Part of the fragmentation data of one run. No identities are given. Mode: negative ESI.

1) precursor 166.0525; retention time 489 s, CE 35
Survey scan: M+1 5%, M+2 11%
78.9573 -> 1
79.9557 -> 34
80.9635 -> 3
166.0526 -> 100

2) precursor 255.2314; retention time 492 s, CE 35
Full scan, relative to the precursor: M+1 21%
50.5579 -> 1
60.6526 -> 1
68.5854 -> 1
91.2306 -> 1
255.2314 -> 100

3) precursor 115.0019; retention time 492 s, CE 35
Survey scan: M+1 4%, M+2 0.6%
71.0122 -> 6
73.0279 -> 100
99.0065 -> 8
99.9240 -> 12

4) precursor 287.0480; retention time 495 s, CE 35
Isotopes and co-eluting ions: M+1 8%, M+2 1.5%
88.0387 -> 37
114.1047 -> 28
132.0287 -> 100
134.0326 -> 88
174.0064 -> 93
181.9806 -> 27
217.0363 -> 26

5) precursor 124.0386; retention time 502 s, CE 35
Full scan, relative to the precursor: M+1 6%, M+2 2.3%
60.6851 -> 63
69.0330 -> 92
71.0299 -> 56
89.5386 -> 49
97.0277 -> 100

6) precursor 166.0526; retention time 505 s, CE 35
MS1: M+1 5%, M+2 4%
75.9150 -> 12
78.9574 -> 100
81.9515 -> 93
100.0383 -> 13
153.0052 -> 16

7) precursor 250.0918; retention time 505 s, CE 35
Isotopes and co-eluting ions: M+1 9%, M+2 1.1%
59.0123 -> 18
68.0124 -> 3
70.0282 -> 100
71.0122 -> 21
72.9913 -> 3
73.0279 -> 44
84.0436 -> 3
85.0278 -> 18
86.0231 -> 24
89.0227 -> 17
94.0282 -> 8
96.0438 -> 10
100.0387 -> 15
101.0227 -> 4
110.0229 -> 5
112.0387 -> 59
124.0387 -> 11
130.0491 -> 6
142.0491 -> 25

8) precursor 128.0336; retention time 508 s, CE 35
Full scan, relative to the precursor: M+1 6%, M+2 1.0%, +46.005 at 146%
82.0281 -> 3
128.0336 -> 100

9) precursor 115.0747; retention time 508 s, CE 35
71.0122 -> 44
71.0484 -> 11
94.9119 -> 6
97.0281 -> 7
115.0748 -> 100

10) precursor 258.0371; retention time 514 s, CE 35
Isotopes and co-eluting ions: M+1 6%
57.9986 -> 4
78.9574 -> 64
171.0048 -> 100
196.2391 -> 5
198.0068 -> 6
239.7913 -> 5

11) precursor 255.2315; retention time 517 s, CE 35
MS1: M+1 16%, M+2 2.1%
84.9828 -> 1
91.9933 -> 1
113.0928 -> 1
126.0013 -> 4
204.8110 -> 1
235.1262 -> 1
255.2314 -> 100

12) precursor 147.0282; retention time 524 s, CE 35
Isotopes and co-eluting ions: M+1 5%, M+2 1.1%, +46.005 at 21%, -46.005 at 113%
57.0329 -> 6
59.0122 -> 4
61.9869 -> 2
71.0121 -> 4
72.9915 -> 5
73.0276 -> 3
75.0071 -> 6
85.0278 -> 50
87.0071 -> 17
99.0197 -> 2
101.0229 -> 17
103.0384 -> 27
103.0577 -> 6
129.0176 -> 100
147.0281 -> 39

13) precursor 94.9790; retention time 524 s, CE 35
76.9684 -> 100
94.9790 -> 41

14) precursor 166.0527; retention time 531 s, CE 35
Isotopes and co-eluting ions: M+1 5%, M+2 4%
51.0111 -> 9
51.9678 -> 11
63.0529 -> 11
71.0121 -> 52
78.9575 -> 13
80.9636 -> 100
81.9515 -> 93
86.0232 -> 19
142.1092 -> 11
150.9691 -> 42

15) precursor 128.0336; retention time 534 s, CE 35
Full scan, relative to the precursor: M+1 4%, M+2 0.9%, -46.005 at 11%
51.0647 -> 1
59.8953 -> 1
78.9575 -> 2
79.9558 -> 2
82.0282 -> 2
84.0438 -> 1
102.8511 -> 1
128.0337 -> 100

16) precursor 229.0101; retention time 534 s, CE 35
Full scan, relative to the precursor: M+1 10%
60.9154 -> 6
78.9576 -> 59
96.9680 -> 100
138.9784 -> 16
179.9896 -> 12
188.9375 -> 34
206.9488 -> 14

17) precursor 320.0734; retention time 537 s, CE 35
50.9627 -> 4
78.9575 -> 100
96.9679 -> 52
106.0915 -> 5
136.9162 -> 5
150.9781 -> 9
231.9251 -> 5
243.2473 -> 5

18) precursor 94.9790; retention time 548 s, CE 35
76.9684 -> 100
94.9789 -> 42

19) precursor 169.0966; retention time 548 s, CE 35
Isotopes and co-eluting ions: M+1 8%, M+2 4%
68.0125 -> 4
71.0121 -> 4
78.9573 -> 3
96.9679 -> 6
125.0952 -> 2
169.0966 -> 100

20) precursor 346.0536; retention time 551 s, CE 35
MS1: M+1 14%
60.0084 -> 12
78.9574 -> 100
96.9678 -> 49
134.0448 -> 14
167.9920 -> 14
248.1219 -> 14

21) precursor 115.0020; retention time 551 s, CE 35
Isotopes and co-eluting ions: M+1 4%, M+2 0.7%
71.0122 -> 100
115.0021 -> 13

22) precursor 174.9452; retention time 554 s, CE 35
78.9574 -> 100
97.0277 -> 2
115.0384 -> 3
158.9237 -> 27
159.0289 -> 2

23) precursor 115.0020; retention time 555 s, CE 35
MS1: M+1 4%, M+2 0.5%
51.9854 -> 5
59.0123 -> 5
71.0483 -> 8
73.0279 -> 100
79.0748 -> 5
90.9693 -> 7
99.0069 -> 9
99.9242 -> 50

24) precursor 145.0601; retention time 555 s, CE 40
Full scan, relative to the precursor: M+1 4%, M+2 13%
59.0122 -> 28
68.9940 -> 17
72.9915 -> 17
85.0280 -> 100
87.0070 -> 84
101.0230 -> 32
103.0383 -> 35
103.0580 -> 30
129.0175 -> 61

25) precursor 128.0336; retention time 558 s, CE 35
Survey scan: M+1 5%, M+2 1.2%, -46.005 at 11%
78.9574 -> 1
79.9557 -> 2
82.0281 -> 4
128.0337 -> 100

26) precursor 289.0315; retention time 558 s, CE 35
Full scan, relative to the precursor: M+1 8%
61.0553 -> 5
78.9573 -> 23
96.9680 -> 100
198.9994 -> 8

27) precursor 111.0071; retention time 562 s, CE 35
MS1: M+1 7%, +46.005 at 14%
68.9942 -> 100
74.1037 -> 17
85.0277 -> 58
91.1683 -> 36
105.4476 -> 20

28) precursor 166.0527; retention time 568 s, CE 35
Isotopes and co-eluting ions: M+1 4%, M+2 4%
79.9557 -> 35
80.9635 -> 3
166.0526 -> 100

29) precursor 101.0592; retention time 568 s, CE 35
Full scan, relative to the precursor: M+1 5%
56.9941 -> 5
59.0124 -> 4
71.0123 -> 13
73.0278 -> 5
74.9921 -> 5
101.0592 -> 100

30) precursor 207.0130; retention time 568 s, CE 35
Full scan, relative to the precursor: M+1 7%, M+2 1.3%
72.9915 -> 3
74.9921 -> 4
75.0072 -> 27
76.9188 -> 3
89.0228 -> 8
107.9292 -> 2
117.0173 -> 4
135.0282 -> 100
160.0705 -> 3

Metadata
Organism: Homo sapiens
MS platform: Thermo Q Exactive Orbitrap
Run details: treatment: IL-2 and IL-15 stimulation; time: day 3; material: primary NK cells from blood
Dataset: Primary human and mouse NK cell metabolomics
